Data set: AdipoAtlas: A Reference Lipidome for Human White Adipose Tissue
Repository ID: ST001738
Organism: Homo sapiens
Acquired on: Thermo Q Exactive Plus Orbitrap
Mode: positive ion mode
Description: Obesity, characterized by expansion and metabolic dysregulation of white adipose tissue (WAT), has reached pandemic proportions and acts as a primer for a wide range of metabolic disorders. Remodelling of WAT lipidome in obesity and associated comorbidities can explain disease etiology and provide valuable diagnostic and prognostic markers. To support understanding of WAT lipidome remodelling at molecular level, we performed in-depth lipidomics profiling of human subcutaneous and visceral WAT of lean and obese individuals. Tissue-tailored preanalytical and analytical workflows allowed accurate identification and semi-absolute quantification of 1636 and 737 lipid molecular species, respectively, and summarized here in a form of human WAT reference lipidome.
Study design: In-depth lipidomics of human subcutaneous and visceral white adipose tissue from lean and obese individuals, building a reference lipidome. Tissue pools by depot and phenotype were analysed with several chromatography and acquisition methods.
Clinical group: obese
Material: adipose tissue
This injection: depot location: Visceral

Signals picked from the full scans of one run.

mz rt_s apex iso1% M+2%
100.076 1556 6.0e6 - -
214.090 1557 2.7e8 - -
141.000 1558 6.4e6 - -
100.076 1561 6.3e6 - -
214.090 1563 2.7e8 - -
158.027 1563 2.0e7 7 -
214.090 1571 2.7e8 - -
158.027 1571 2.0e7 - -
158.027 1574 2.0e7 - -
100.076 1574 6.4e6 - -
214.090 1576 2.8e8 - -
100.076 1576 6.2e6 - -
158.027 1585 2.0e7 - -
141.000 1585 6.1e6 - -
100.076 1589 6.2e6 - -
141.000 1590 6.0e6 - -
100.076 1591 7.0e6 9 -
214.090 1595 2.8e8 - -
158.027 1595 2.0e7 - -
216.085 1595 1.3e7 - -
141.000 1595 6.1e6 - -
158.027 1600 2.1e7 - -
231.116 1603 9.9e6 - -
141.000 1603 5.9e6 - -
158.027 1611 2.0e7 7 -
214.090 1614 2.7e8 - -
216.085 1614 1.2e7 - -
100.076 1621 6.5e6 - -
100.076 1626 6.0e6 - -
158.027 1628 2.0e7 7 -
141.000 1629 6.0e6 - -
100.076 1630 6.4e6 - -
214.090 1636 2.6e8 - -
100.076 1638 6.1e6 - -
158.027 1640 1.9e7 - -
216.085 1641 1.2e7 - -
100.076 1641 6.3e6 - -
158.027 1646 1.9e7 7 -
144.982 1647 6.5e6 - -
100.076 1647 6.3e6 - -
144.982 1650 2.7e7 - -
214.090 1651 2.5e8 - -
146.980 1652 3.4e7 - -
103.956 1652 1.4e7 - -
125.986 1652 1.2e7 - -
100.076 1652 6.8e6 - -
103.956 1655 3.6e7 - -
105.954 1655 1.5e7 - -
144.982 1656 2.9e8 - -
164.013 1656 2.5e7 - -
146.980 1656 1.3e8 - -
125.986 1656 1.8e7 4 1
186.044 1657 1.2e7 - -
167.013 1657 7.4e6 - -
105.954 1657 2.0e7 3 -
166.011 1657 1.3e7 - -
125.986 1658 1.8e7 4 -
158.027 1658 1.3e7 - -
147.984 1658 6.3e6 - -
164.013 1659 3.4e7 5 -
167.013 1659 8.8e6 6 -
100.076 1659 6.7e6 10 -
123.965 1660 1.3e7 - -
103.956 1661 5.8e7 2 -
158.027 1661 1.1e7 - -
144.982 1662 4.2e8 0 45
105.954 1662 2.8e7 - -
145.986 1662 1.8e7 - -
103.956 1663 6.4e7 - -
121.966 1663 2.9e7 - -
123.965 1663 1.5e7 2 -
105.954 1663 2.6e7 - -
121.966 1664 2.8e7 - -
144.982 1665 3.9e8 - -
100.076 1665 5.9e6 - -
121.966 1666 2.4e7 - -
125.986 1668 7.4e6 - -
146.980 1669 1.5e8 0 -
103.956 1669 4.6e7 - -
144.982 1669 3.3e8 - -
100.076 1671 6.1e6 - -
121.966 1672 1.9e7 - -
103.956 1672 3.7e7 - -
144.982 1673 2.5e8 - -
100.076 1677 6.3e6 - -
146.980 1677 9.8e7 - -
105.954 1678 1.1e7 - -
103.956 1679 2.5e7 - -
158.027 1680 6.7e6 - -
105.954 1681 1.0e7 - -
146.980 1682 7.7e7 - -
105.954 1682 8.1e6 - -
121.966 1684 1.1e7 - -
103.956 1684 2.1e7 - -
103.956 1687 1.4e7 - -
146.980 1687 5.4e7 4 -
144.982 1688 1.1e8 - -
158.027 1689 7.6e6 - -
103.956 1690 1.3e7 - -
144.982 1691 1.0e8 - -
146.980 1692 4.8e7 - -
158.027 1694 7.3e6 7 -
158.027 1696 6.7e6 - -
103.956 1696 1.1e7 - -
158.027 1698 7.5e6 - -
103.956 1699 9.5e6 - -
144.982 1699 7.6e7 4 45
144.982 1702 6.5e7 4 -
158.027 1702 7.3e6 7 -
146.980 1712 2.2e7 4 -
103.956 1712 6.5e6 - -
144.982 1715 4.4e7 - -
158.027 1717 6.9e6 - -
146.980 1718 1.8e7 5 -
144.982 1719 3.9e7 - -
144.982 1723 3.7e7 - -
144.982 1726 3.7e7 - -
144.982 1731 3.2e7 - -
146.980 1731 1.5e7 5 -
158.027 1738 7.1e6 - -
146.980 1739 1.3e7 - -
158.027 1742 6.9e6 7 4
144.982 1744 2.5e7 - -
146.980 1746 1.2e7 - -
144.982 1746 2.5e7 - -
158.027 1749 6.3e6 - -
146.980 1752 1.1e7 - -
144.982 1756 2.2e7 - -
146.980 1757 1.0e7 5 -
144.982 1757 2.2e7 - -
158.027 1759 7.1e6 7 5
158.027 1764 7.1e6 - -
144.982 1765 2.0e7 - -
144.982 1766 1.9e7 - -
146.980 1768 6.8e6 - -
144.982 1771 2.0e7 - -
146.980 1771 8.8e6 5 -
100.076 1771 6.3e6 8 1
158.027 1774 7.2e6 - -
158.027 1775 6.2e6 - -
144.982 1778 1.8e7 - -
146.980 1778 8.6e6 - -
214.090 1782 1.1e8 - -
158.027 1782 6.9e6 6 4
144.982 1788 1.7e7 - -
158.027 1793 6.8e6 7 -
146.980 1795 7.5e6 - -
144.982 1798 1.6e7 - -
144.982 1800 1.5e7 - -
146.980 1801 7.2e6 5 -
158.027 1801 6.1e6 6 -
146.980 1806 6.2e6 - -
158.027 1807 6.8e6 - -
158.027 1809 6.8e6 6 5
158.027 1811 6.2e6 - -
158.027 1815 6.0e6 - -
158.027 1819 6.1e6 - -
144.982 1821 1.4e7 - -
158.027 1824 7.3e6 6 -
144.982 1834 1.4e7 5 44
146.980 1839 6.0e6 - -
158.027 1840 7.4e6 - -
144.982 1841 1.3e7 - -
158.027 1844 6.6e6 - -
144.982 1845 1.3e7 - -
146.980 1845 6.0e6 - -
158.027 1849 6.5e6 - -
144.982 1849 1.3e7 - -
144.982 1855 1.3e7 - -
214.090 1856 1.1e8 - -
158.027 1856 7.6e6 - -
146.980 1864 5.9e6 5 -
144.982 1864 1.3e7 - -
144.982 1868 1.2e7 - -
158.027 1872 6.9e6 - -
144.982 1873 1.2e7 - -
158.027 1876 7.6e6 - -
144.982 1884 1.2e7 - -
158.027 1888 6.8e6 - -
158.027 1891 6.3e6 - -
158.027 1894 6.5e6 - -
144.982 1895 1.2e7 - -
144.982 1898 1.2e7 - -
158.027 1899 6.7e6 - -
144.982 1904 1.2e7 - -
158.027 1905 5.9e6 - -
144.982 1910 1.2e7 - -
158.027 1912 6.6e6 7 -
144.982 1922 1.1e7 - -
158.027 1929 6.8e6 - -
100.076 1932 6.1e6 - -
144.982 1935 1.1e7 - -
158.027 1936 6.3e6 - -
144.982 1937 1.1e7 - -
100.076 1941 7.0e6 9 -
158.027 1945 6.6e6 - -
158.027 1947 6.9e6 7 -
144.982 1948 1.1e7 - -
144.982 1952 1.1e7 - -
144.982 1961 1.1e7 - -
158.027 1964 6.9e6 7 -
158.027 1967 6.8e6 - -
144.982 1971 1.1e7 - -
158.027 1974 6.9e6 7 5
144.982 1985 1.1e7 - -
158.027 1989 7.0e6 7 5
158.027 1992 6.5e6 - -
144.982 2000 1.1e7 - -
144.982 2003 1.0e7 5 46
158.027 2004 6.7e6 7 5
158.027 2007 6.6e6 - -
144.982 2009 1.1e7 - -
158.027 2013 6.4e6 - -
158.027 2021 6.6e6 - -
144.982 2023 1.0e7 - -
158.027 2025 6.7e6 - -
158.027 2028 6.8e6 - -
144.982 2029 1.0e7 - -
144.982 2035 1.1e7 - -
